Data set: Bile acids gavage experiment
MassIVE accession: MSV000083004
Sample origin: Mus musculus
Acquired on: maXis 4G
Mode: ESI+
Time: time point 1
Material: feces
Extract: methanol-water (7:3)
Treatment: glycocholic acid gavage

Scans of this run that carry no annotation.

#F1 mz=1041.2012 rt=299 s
strong (>30%): 373.2717 431.2738 836.5562 837.0585 837.5624 839.5612 840.5648
medium (5-30%): 355.2579 374.2733 391.2816 392.2859 426.3246 432.2789 631.3094 632.4144 632.9061 633.4077 817.5817 818.5765 838.0563 838.5629 841.5719
weak (<5%): 356.2634 449.2845 512.2761 632.3011 861.5366 862.5507

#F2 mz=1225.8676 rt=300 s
strong (>30%): 373.2714 391.2821 817.5807 818.5842
medium (5-30%): 355.2616 374.2754 392.2865 409.2935 819.5822
weak (<5%): 356.2631 375.2759 389.2686 393.2875 395.2881 407.2796 410.2928 781.5568 799.5717 800.5787 801.5713 815.5665 816.5680 817.4559 818.4463 820.5885

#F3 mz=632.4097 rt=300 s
strong (>30%): 355.2610 373.2673 431.2753
medium (5-30%): 81.0739 209.1596 223.0904 224.1289 263.1409 291.1571 337.2435 356.2600 357.2706 371.1100 374.2794 391.2882 395.2814 432.2780 435.2387 447.2503 534.2191 632.4153
weak (<5%): 207.1423 331.1588 392.2971 436.7607 468.1584 587.2250 630.4175

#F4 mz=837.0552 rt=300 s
strong (>30%): 431.2733
medium (5-30%): 355.2599 373.2703 426.3187 432.2776
weak (<5%): 356.2631 374.2748 391.2808 427.3215 429.2580 430.2613 433.2775 449.2847 632.4091 632.9092 633.4150

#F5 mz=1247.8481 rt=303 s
strong (>30%): 431.2746
medium (5-30%): 373.2736 432.2792 839.5630 840.5682
weak (<5%): 429.2626 433.2851 449.2830 836.5468 837.0789 837.5576 841.5706

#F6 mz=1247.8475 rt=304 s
strong (>30%): 431.2751
medium (5-30%): 431.2202 432.2774 433.2850 839.5555 840.5595
weak (<5%): 147.1212 277.2090 307.1466 327.1178 342.1465 355.2416 370.1266 373.2655 415.1698 429.2707 449.2922 450.2273 482.2454 489.3214 533.2051 651.3678 721.2975 778.3240 841.5776 1100.6886 1184.8759 1216.5586

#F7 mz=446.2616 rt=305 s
strong (>30%): 124.0792 140.1092
medium (5-30%): 96.0965 105.0649 124.1148 125.0825 145.1085 159.1154 187.1498 209.1677 222.2204 253.1902 254.1951 355.2621 411.2227 429.2367 444.3789 446.2594
weak (<5%): 111.0909 116.0705 148.1164 177.0562 189.0985 193.1302 255.2075 269.1892 371.2154 379.1696

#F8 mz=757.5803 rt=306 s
strong (>30%): 361.2837 379.2940
medium (5-30%): 290.2159 344.2545 362.2897 380.2964 381.3027
weak (<5%): 120.0828 147.0451 163.0754 197.1367 213.1296 217.1279 235.1732 273.1748 285.1059 291.2065 353.2239 355.2678 363.2862 375.3163 401.2752 418.1689 475.9048 492.3228 532.2479 710.3454 754.4406

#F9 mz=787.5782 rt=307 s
strong (>30%): 361.2815 379.2913
medium (5-30%): 344.2556 362.2886 363.2914 380.2946
weak (<5%): 109.0212 120.0850 137.0636 148.1237 177.0598 180.1035 247.2093 273.1903 277.2113 345.2613 361.2338 379.2248 406.1778 410.2622 431.2686 461.2357 489.6655 491.3200 496.2318 518.2197 582.2402 607.7772

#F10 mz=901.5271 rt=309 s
strong (>30%): 491.3123
medium (5-30%): 147.1143 163.0793 373.2578 374.2800 379.2881 380.3065 391.2789 457.3091 459.3381 473.3077 489.3026 491.2115 492.1978 492.3145 780.4791 855.5310 856.5266 901.5345
weak (<5%): 245.1307 281.1269 342.1870 441.3592 492.2654 494.1879 609.3555 622.2943 855.4082

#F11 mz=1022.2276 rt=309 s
strong (>30%): 373.2715 391.2818 817.5803
medium (5-30%): 355.2601 374.2758 392.2847 818.5842 819.5865
weak (<5%): 356.2647 375.2784 393.2888 799.5630 800.5698 820.5837

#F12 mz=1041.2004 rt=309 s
strong (>30%): 632.4102 632.9122 633.4187 836.5562 837.0569 837.5573
medium (5-30%): 373.2718 391.2865 633.3161 633.9116 838.0558 861.5539
weak (<5%): 374.2681 392.2869 431.2765 614.3824 614.9015 631.3223 632.3310 634.4072 635.1998 653.4246 817.5732 818.5900 838.5538 839.0587 862.5358 863.5397
